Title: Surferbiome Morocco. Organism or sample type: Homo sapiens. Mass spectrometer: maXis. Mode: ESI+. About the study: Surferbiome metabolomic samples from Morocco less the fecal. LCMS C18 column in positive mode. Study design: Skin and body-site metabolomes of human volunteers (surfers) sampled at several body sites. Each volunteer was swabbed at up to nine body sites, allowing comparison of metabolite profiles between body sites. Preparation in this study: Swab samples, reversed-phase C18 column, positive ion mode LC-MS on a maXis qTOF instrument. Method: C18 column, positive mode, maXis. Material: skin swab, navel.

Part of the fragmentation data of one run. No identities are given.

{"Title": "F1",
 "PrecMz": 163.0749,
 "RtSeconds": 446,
 "peakList": [[102.971, 27], [105.032, 100], [107.072, 20], [146.053, 11], [163.075, 78]]}

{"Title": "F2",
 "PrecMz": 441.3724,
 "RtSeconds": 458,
 "peakList": [[89.064, 32], [109.103, 43], [121.101, 77], [123.115, 64], [133.085, 41], [175.150, 40], [177.129, 50], [179.147, 41], [207.170, 46], [218.197, 42], [231.170, 49], [235.174, 36], [239.156, 60], [405.351, 71], [406.354, 53], [422.360, 35], [423.316, 34], [423.364, 80], [424.370, 43], [425.345, 53], [439.371, 61], [441.369, 100]]}

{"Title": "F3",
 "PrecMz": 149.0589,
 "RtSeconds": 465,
 "peakList": [[74.949, 1], [105.033, 31], [106.036, 24], [132.051, 13], [143.822, 10], [149.060, 100]]}

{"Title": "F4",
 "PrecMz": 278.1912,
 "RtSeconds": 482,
 "peakList": [[99.077, 24], [105.070, 51], [151.114, 28], [153.091, 41], [155.079, 24], [178.075, 23], [179.082, 27], [190.078, 27], [191.091, 61], [202.105, 28], [205.095, 20], [206.107, 28], [207.113, 25], [218.110, 22], [221.105, 29], [230.961, 24], [233.131, 54], [237.086, 18], [243.117, 22], [250.034, 24], [259.182, 23], [278.189, 100]]}

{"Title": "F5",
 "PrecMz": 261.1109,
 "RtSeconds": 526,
 "peakList": [[104.045, 20], [127.113, 19], [170.024, 3], [189.128, 29], [201.159, 7], [210.903, 21], [227.152, 19], [232.095, 24], [240.021, 22], [243.163, 29], [243.188, 25], [245.089, 29], [255.050, 21], [261.113, 100]]}

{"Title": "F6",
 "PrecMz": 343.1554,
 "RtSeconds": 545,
 "peakList": [[86.095, 11], [105.034, 29], [140.064, 12], [163.075, 100], [163.108, 12], [164.079, 11], [169.118, 12], [177.097, 13], [187.108, 11], [189.161, 10], [206.104, 13], [209.152, 9], [211.129, 13], [267.156, 8], [284.179, 8], [309.207, 15], [324.181, 10], [327.197, 9], [328.216, 16], [341.215, 12], [341.263, 11], [341.370, 12]]}

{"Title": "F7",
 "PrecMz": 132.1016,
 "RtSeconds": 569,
 "peakList": [[86.096, 91], [87.091, 18], [116.969, 7], [121.975, 18], [132.101, 100]]}

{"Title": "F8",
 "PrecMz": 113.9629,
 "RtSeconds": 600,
 "peakList": [[80.048, 4], [90.949, 13], [97.933, 4], [108.954, 3], [113.963, 100]]}
